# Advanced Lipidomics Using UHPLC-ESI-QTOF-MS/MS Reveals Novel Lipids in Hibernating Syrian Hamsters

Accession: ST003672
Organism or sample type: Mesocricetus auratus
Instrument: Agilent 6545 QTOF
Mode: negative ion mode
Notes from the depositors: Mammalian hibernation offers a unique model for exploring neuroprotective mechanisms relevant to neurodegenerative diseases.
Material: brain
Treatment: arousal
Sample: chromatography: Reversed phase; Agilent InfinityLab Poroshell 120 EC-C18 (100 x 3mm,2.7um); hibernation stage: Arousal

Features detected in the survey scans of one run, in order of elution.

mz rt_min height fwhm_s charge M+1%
1047.539 6.12 1.8e3 6 1 57
449.339 6.12 1.6e3 5 1 48
1129.541 6.12 9.7e2 7 1 69
433.369 6.13 1.1e3 5 1 35
187.097 6.14 1.5e3 38 - -
451.330 6.14 1.3e3 20 - -
792.551 6.14 9.3e2 12 - -
806.539 6.14 3.4e3 9 - -
101.933 6.14 3.0e3 184 - -
882.528 6.14 1.5e3 10 - -
903.651 6.14 1.5e3 5 - -
269.212 6.14 1.4e3 95 - -
819.517 6.15 7.2e3 5 1 55
816.518 6.15 1.5e3 5 1 70
828.480 6.15 1.4e3 13 1 54
121.029 6.15 1.4e3 16 - -
840.655 6.15 1.3e3 6 - -
716.522 6.15 1.2e3 6 - -
1567.353 6.15 1.1e3 4 2 294
935.936 6.15 9.9e2 6 2 70
861.548 6.15 9.7e2 6 1 61
145.050 6.15 9.2e2 17 - -
771.931 6.16 4.2e3 6 2 91
1566.849 6.16 3.3e3 5 1 95
1626.870 6.16 2.9e3 5 1 99
594.455 6.16 2.8e3 6 1 43
115.920 6.16 1.9e3 45 - -
499.400 6.17 3.5e3 5 1 38
1648.850 6.17 1.4e3 6 1 104
1545.371 6.17 1.1e3 4 1 62
806.497 6.18 4.5e3 13 1 56
733.524 6.18 1.2e3 7 1 65
766.537 6.18 1.2e3 6 - -
818.536 6.18 1.1e3 9 - -
395.313 6.19 3.4e3 169 - -
830.533 6.19 2.1e3 7 1 58
101.060 6.19 1.1e3 29 - -
851.505 6.19 2.1e3 5 1 54
736.498 6.20 1.3e3 4 - -
132.922 6.20 1.2e3 15 - -
933.508 6.20 1.1e3 5 1 55
766.504 6.22 1.9e3 5 1 49
808.547 6.23 1.7e3 21 1 54
798.528 6.23 1.9e3 9 1 54
764.523 6.24 1.9e3 6 1 52
102.974 6.25 9.5e2 89 - -
832.512 6.28 4.4e3 13 1 68
854.494 6.28 1.4e3 10 - -
756.517 6.28 1.2e3 7 1 51
780.517 6.28 2.5e3 6 1 54
732.482 6.28 1.1e3 11 - -
963.493 6.29 1.1e3 6 2 85
952.500 6.30 2.3e3 6 2 96
717.530 6.30 1.1e3 7 1 50
782.497 6.33 3.6e3 13 1 56
800.524 6.33 1.0e3 5 1 53
742.537 6.33 1.4e3 8 1 54
394.317 6.33 1.1e3 47 - -
904.542 6.34 5.5e3 5 1 46
116.928 6.34 2.7e3 197 - -
804.479 6.34 1.2e3 10 1 47
926.523 6.34 1.2e3 5 1 63
1008.527 6.35 1.1e3 6 1 53
877.520 6.35 1.0e3 6 1 64
782.528 6.36 2.1e3 6 1 44
792.518 6.36 1.9e3 6 1 54
986.545 6.36 1.6e3 6 1 57
983.992 6.37 1.4e3 20 1 37
931.495 6.38 5.1e3 13 2 100
942.486 6.38 3.1e3 5 2 88
1013.497 6.38 1.2e3 5 2 81
779.592 6.39 2.0e3 5 1 44
176.948 6.40 1.1e3 47 - -
760.492 6.42 1.9e3 5 1 45
1179.735 6.43 1.0e3 6 1 76
859.533 6.43 1.4e3 7 1 58
733.481 6.44 1.5e3 6 - -
156.942 6.45 9.9e2 42 - -
942.005 6.45 9.2e2 125 - -
792.553 6.46 9.4e2 6 - -
771.517 6.47 3.7e3 6 1 52
972.496 6.48 1.5e3 7 2 100
809.517 6.48 1.3e3 6 - -
379.357 6.49 3.3e3 6 1 28
810.509 6.50 2.5e3 5 1 46
758.498 6.50 1.3e3 25 - -
830.494 6.50 9.8e2 12 1 54
774.510 6.51 1.6e3 6 1 40
973.501 6.51 1.1e3 7 1 36
773.530 6.53 1.7e3 8 1 56
659.465 6.53 1.5e3 6 1 39
767.498 6.53 1.1e3 6 1 71
871.533 6.54 2.8e3 6 1 56
392.353 6.54 1.6e3 6 1 30
798.528 6.55 3.8e3 6 1 52
453.394 6.56 2.9e3 37 - -
599.446 6.56 9.4e2 6 - -
992.532 6.57 1.3e3 7 1 53
914.543 6.58 1.2e3 5 1 55
1052.555 6.58 1.2e3 5 1 49
759.501 6.58 9.9e2 25 - -
848.555 6.58 5.7e3 6 1 51
970.551 6.58 3.1e3 6 1 48
788.524 6.59 2.5e3 5 1 47
910.529 6.59 9.4e2 5 1 62
654.530 6.60 1.1e3 5 1 57
625.461 6.61 2.0e3 7 1 48
168.835 6.61 1.1e3 12 - -
843.538 6.61 1.1e3 6 1 69
803.525 6.62 1.4e3 7 1 62
800.526 6.63 1.2e3 7 1 50
454.397 6.65 1.1e3 41 - -
517.298 6.65 1.0e3 47 - -
736.492 6.66 3.0e3 6 1 45
167.975 6.66 1.3e3 33 - -
874.571 6.67 2.5e3 7 1 49
545.384 6.67 9.7e2 6 - -
802.537 6.68 9.6e2 6 - -
793.513 6.70 3.3e3 7 1 45
709.480 6.70 1.7e3 6 1 50
869.553 6.72 1.2e3 6 1 69
815.543 6.72 1.2e3 6 - -
808.513 6.72 1.2e3 18 - -
102.965 6.73 1.3e3 30 - -
102.974 6.73 9.2e2 30 - -
814.540 6.74 2.0e3 6 - -
786.507 6.75 2.2e3 6 1 46
810.561 6.75 9.3e2 7 - -
809.518 6.76 7.4e3 6 1 40
822.528 6.77 2.6e3 6 1 48
782.532 6.77 2.0e3 7 - -
487.400 6.78 1.1e3 5 - -
824.555 6.78 5.3e3 6 1 45
859.533 6.78 1.3e3 8 1 49
760.494 6.79 1.2e3 7 1 57
154.947 6.80 1.2e3 9 - -
116.972 6.80 1.2e3 48 - -
253.082 6.80 1.1e3 17 - -
783.532 6.80 1.1e3 9 - -
146.967 6.81 1.5e3 30 - -
168.971 6.83 4.3e3 49 - -
403.357 6.83 2.0e3 6 1 36
147.004 6.83 1.8e3 61 - -
832.560 6.83 4.7e3 7 1 54
439.320 6.83 1.1e3 32 - -
764.522 6.86 1.5e3 6 1 69
685.480 6.86 1.1e3 6 - -
174.953 6.86 9.8e2 21 - -
843.529 6.86 9.3e2 5 1 69
885.549 6.87 1.4e3 10 1 57
1006.008 6.87 1.4e3 32 - -
779.522 6.88 2.7e3 6 1 62
183.005 6.88 1.2e3 35 - -
860.607 6.88 1.0e3 7 1 69
776.523 6.89 2.9e3 7 1 60
347.010 6.92 2.9e3 184 - -
999.539 6.92 1.4e3 9 1 68
917.536 6.93 2.6e3 9 1 55
858.576 6.93 2.9e3 7 1 52
850.571 6.94 1.5e3 12 - -
991.551 6.95 1.3e3 6 1 55
236.078 6.96 3.4e3 174 - -
352.998 6.98 1.1e3 56 - -
160.934 6.98 9.5e2 18 - -
790.538 6.99 5.9e3 6 1 54
890.563 7.03 1.7e3 6 1 52
172.830 7.03 1.1e3 37 - -
102.974 7.03 9.4e2 12 - -
809.509 7.03 4.5e3 6 - -
844.549 7.03 2.8e3 6 1 44
721.502 7.04 5.1e3 6 1 41
102.964 7.05 9.9e2 8 - -
622.465 7.07 1.5e3 7 1 44
170.832 7.07 1.4e3 45 - -
943.552 7.08 1.4e3 7 - -
228.938 7.08 1.2e3 29 - -
571.468 7.09 3.9e3 6 1 44
544.449 7.09 1.9e3 6 - -
142.019 7.09 1.1e3 33 - -
508.473 7.10 1.7e3 7 - -
239.067 7.11 1.4e3 15 - -
468.282 7.13 3.6e3 3 - -
171.101 7.13 1.7e3 5 - -
782.532 7.13 1.5e3 6 1 58
213.058 7.13 1.2e3 9 - -
834.575 7.14 1.6e3 3 1 58
1007.588 7.15 2.1e3 7 1 49
1075.539 7.15 9.3e2 5 1 47
843.583 7.16 8.4e3 5 1 42
925.586 7.16 4.3e3 6 1 50
787.573 7.16 1.5e3 11 1 56
1089.592 7.16 1.0e3 7 - -
1131.558 7.17 2.7e3 5 1 64
993.539 7.17 1.6e3 5 1 51
911.524 7.18 2.1e3 6 1 51
1213.561 7.18 1.4e3 4 1 59
1049.554 7.18 6.8e3 5 1 54
711.540 7.18 1.1e3 4 1 58
1071.537 7.18 1.1e3 4 1 65
829.520 7.20 3.8e3 9 1 51
120.923 7.21 1.1e3 9 - -
507.354 7.22 4.3e3 12 1 43
523.330 7.22 2.3e3 11 - -
794.524 7.22 1.2e3 5 - -
781.514 7.22 1.1e3 5 - -
879.496 7.22 1.0e3 12 - -
849.527 7.23 2.6e3 5 - -
832.511 7.23 1.4e3 8 - -
985.474 7.23 1.3e3 4 1 50
842.556 7.23 1.3e3 5 - -
953.553 7.23 1.0e3 5 1 63
774.515 7.23 7.4e3 5 - -
795.517 7.23 3.7e3 4 - -
1496.040 7.23 2.8e3 4 1 79
884.591 7.23 2.6e3 5 - -
805.559 7.23 2.2e3 4 - -
1022.522 7.23 2.0e3 10 1 32
847.442 7.23 1.9e3 6 1 53
1634.072 7.23 1.1e3 4 1 90
815.560 7.23 1.0e3 6 1 63
862.567 7.24 6.8e3 5 1 58
1102.518 7.24 6.4e3 9 - -
265.147 7.24 5.2e3 5 1 17
810.529 7.24 4.4e3 8 1 49
796.545 7.24 3.9e3 5 1 60
932.551 7.24 3.3e3 4 - -
632.448 7.24 2.2e3 4 1 46
741.508 7.24 1.9e3 5 - -
902.536 7.24 1.7e3 4 1 68
872.484 7.24 1.3e3 9 - -
743.541 7.24 1.2e3 10 - -
867.563 7.24 1.2e3 6 1 52
906.631 7.24 1.2e3 6 - -
718.535 7.24 1.1e3 13 - -
845.493 7.24 1.1e3 5 - -
913.542 7.24 1.1e3 5 1 67
452.356 7.25 7.8e3 4 - -
850.568 7.25 3.6e3 4 1 47
1184.521 7.25 2.7e3 9 - -
309.173 7.25 2.6e3 8 - -
1044.457 7.25 2.3e3 7 1 57
784.505 7.25 2.2e3 11 1 43
353.202 7.25 1.7e3 6 - -
486.275 7.25 1.0e3 5 - -
124.966 7.26 6.8e3 7 - -
297.152 7.26 6.8e3 6 1 19
319.231 7.26 5.9e3 7 1 21
804.559 7.26 5.2e3 7 - -
744.519 7.26 4.4e3 5 1 42
293.176 7.26 4.3e3 66 1 21
485.273 7.26 1.8e3 5 - -
337.204 7.26 1.4e3 7 - -
920.612 7.26 1.4e3 5 1 62
537.343 7.26 1.3e3 8 - -
876.586 7.26 1.2e3 6 1 66
489.316 7.26 1.2e3 7 - -
858.580 7.26 1.0e3 6 - -
397.225 7.26 9.7e2 6 - -
758.533 7.27 3.1e3 12 1 52
852.584 7.27 2.5e3 5 1 48
954.488 7.27 2.1e3 9 - -
800.588 7.27 1.8e3 6 1 64
742.534 7.27 1.7e3 6 - -
561.350 7.27 1.4e3 7 - -
1208.463 7.27 1.1e3 7 1 88
172.998 7.27 1.1e3 10 - -
1489.091 7.27 1.0e3 4 1 71
848.546 7.27 9.9e2 8 - -
711.497 7.27 9.4e2 7 - -
864.497 7.28 7.5e3 8 1 58
740.568 7.28 7.5e3 6 1 53
1021.519 7.28 6.4e3 10 - -
1103.522 7.28 3.7e3 9 1 34
806.535 7.28 2.0e3 5 - -
846.549 7.28 1.7e3 10 - -
890.584 7.28 1.4e3 5 1 38
1029.506 7.28 1.1e3 9 - -
803.563 7.28 7.9e3 5 - -
806.574 7.28 4.3e3 5 1 46
786.570 7.28 2.6e3 5 - -
497.360 7.28 2.4e3 11 - -
393.373 7.28 2.3e3 11 1 37
1185.524 7.28 1.6e3 10 - -
1126.460 7.28 1.2e3 7 - -
1661.992 7.28 1.1e3 8 1 88
313.167 7.28 1.1e3 9 - -
151.995 7.29 4.3e3 8 - -
466.309 7.29 4.0e3 14 - -
911.563 7.29 2.5e3 6 1 64
847.550 7.29 1.5e3 6 - -
928.549 7.29 1.3e3 7 1 52
139.007 7.29 1.0e3 7 - -
946.500 7.30 3.1e3 9 1 56
127.054 7.30 3.0e3 10 - -
807.532 7.30 2.2e3 5 - -
1028.503 7.30 1.9e3 7 - -
1266.523 7.30 1.2e3 10 1 60
419.302 7.31 1.7e3 11 - -
533.359 7.31 1.4e3 8 1 43
1110.505 7.31 1.1e3 8 - -
622.487 7.32 4.9e3 12 - -
119.924 7.32 3.2e3 10 - -
784.572 7.32 3.0e3 6 1 53
581.394 7.32 1.8e3 17 1 39
738.515 7.32 1.6e3 6 1 50
685.482 7.32 1.2e3 3 1 65
801.528 7.32 9.3e2 4 1 74
878.492 7.33 1.4e3 16 - -
482.324 7.33 1.2e3 12 - -
896.502 7.33 1.2e3 16 1 65
717.530 7.33 2.1e3 6 - -
892.489 7.34 9.3e2 18 - -
521.368 7.35 1.4e3 18 - -
732.267 7.35 1.1e3 10 - -
496.363 7.35 1.1e3 14 - -
695.545 7.36 9.3e2 8 1 48
620.504 7.37 4.3e3 7 1 44
511.349 7.37 3.7e3 243 - -
758.577 7.37 3.7e3 7 1 47
1046.512 7.37 1.1e3 6 1 36
922.522 7.37 1.1e3 16 1 62
942.524 7.37 9.5e2 12 1 54
460.329 7.38 1.7e3 30 - -
964.508 7.38 1.3e3 11 1 63
734.533 7.38 1.3e3 8 - -
698.557 7.38 1.1e3 8 1 44
648.480 7.38 3.7e3 7 1 44
619.507 7.38 1.4e3 6 - -
840.533 7.38 9.7e2 14 - -
623.490 7.39 2.6e3 12 - -
1028.581 7.40 3.8e3 7 1 55
570.465 7.40 3.2e3 8 1 41
1110.583 7.40 1.7e3 6 1 74
467.409 7.41 2.2e3 27 - -
453.393 7.42 1.1e3 14 - -
815.957 7.42 9.3e2 8 - -
855.536 7.43 1.3e3 8 - -
1572.897 7.43 1.7e3 6 1 86
770.533 7.46 5.3e3 7 1 48
395.313 7.46 2.4e3 97 - -
860.543 7.47 1.8e3 10 - -
951.601 7.48 1.3e3 7 1 54
873.566 7.49 7.7e3 8 1 32
879.535 7.49 1.1e3 7 1 60
727.452 7.49 1.1e3 7 - -
869.598 7.50 2.6e3 8 1 62
1175.774 7.50 1.4e3 6 1 67
894.540 7.50 1.1e3 9 1 52
954.565 7.51 6.1e3 8 1 59
1036.568 7.51 2.5e3 7 1 52
1118.570 7.51 1.1e3 8 1 55
831.437 7.51 1.1e3 7 1 49
794.533 7.53 5.3e3 7 1 56
793.563 7.53 1.9e3 12 - -
972.515 7.53 1.8e3 15 1 62
890.513 7.53 5.0e3 13 1 46
111.004 7.53 2.7e3 65 - -
719.544 7.53 2.3e3 9 1 54
131.034 7.54 1.2e3 13 - -
1054.518 7.55 9.4e2 12 - -
972.592 7.57 1.1e3 10 1 71
890.590 7.58 5.2e3 10 1 59
501.415 7.58 4.1e3 6 1 35
838.538 7.59 4.4e3 7 1 47
862.594 7.59 2.0e3 7 1 49
735.540 7.59 1.5e3 14 - -
846.563 7.59 1.3e3 8 - -
1008.515 7.60 2.9e3 8 1 65
870.505 7.61 2.6e3 8 1 62
847.491 7.61 1.7e3 7 1 51
110.007 7.61 1.6e3 26 - -
884.501 7.61 1.1e3 8 - -
1526.021 7.61 1.0e3 5 1 103
908.468 7.62 1.1e3 6 - -
1548.003 7.62 9.8e2 4 1 102
820.465 7.62 9.2e2 8 1 60
1090.519 7.63 1.4e3 8 1 59
638.265 7.63 1.3e3 8 - -
823.548 7.63 1.1e3 8 1 61
866.492 7.63 1.0e3 8 1 63
860.485 7.64 1.0e3 8 - -
811.531 7.65 6.1e3 16 - -
556.262 7.65 9.6e2 7 - -
832.510 7.67 3.1e3 19 1 48
828.553 7.67 1.6e3 7 - -
812.538 7.68 2.6e3 13 1 48
914.512 7.68 1.5e3 20 1 56
810.586 7.68 2.6e3 8 - -
932.573 7.68 2.5e3 7 1 48
626.536 7.69 1.4e3 7 1 50
784.593 7.70 5.4e3 8 1 47
843.581 7.70 2.1e3 8 - -
881.453 7.70 1.1e3 10 - -
811.589 7.71 1.2e3 8 - -
770.497 7.72 1.3e3 8 1 46
1168.586 7.72 1.0e3 8 1 61
1086.583 7.73 2.2e3 9 1 57
688.491 7.73 7.0e3 8 1 44
724.572 7.73 1.5e3 7 - -
777.468 7.73 1.0e3 7 - -
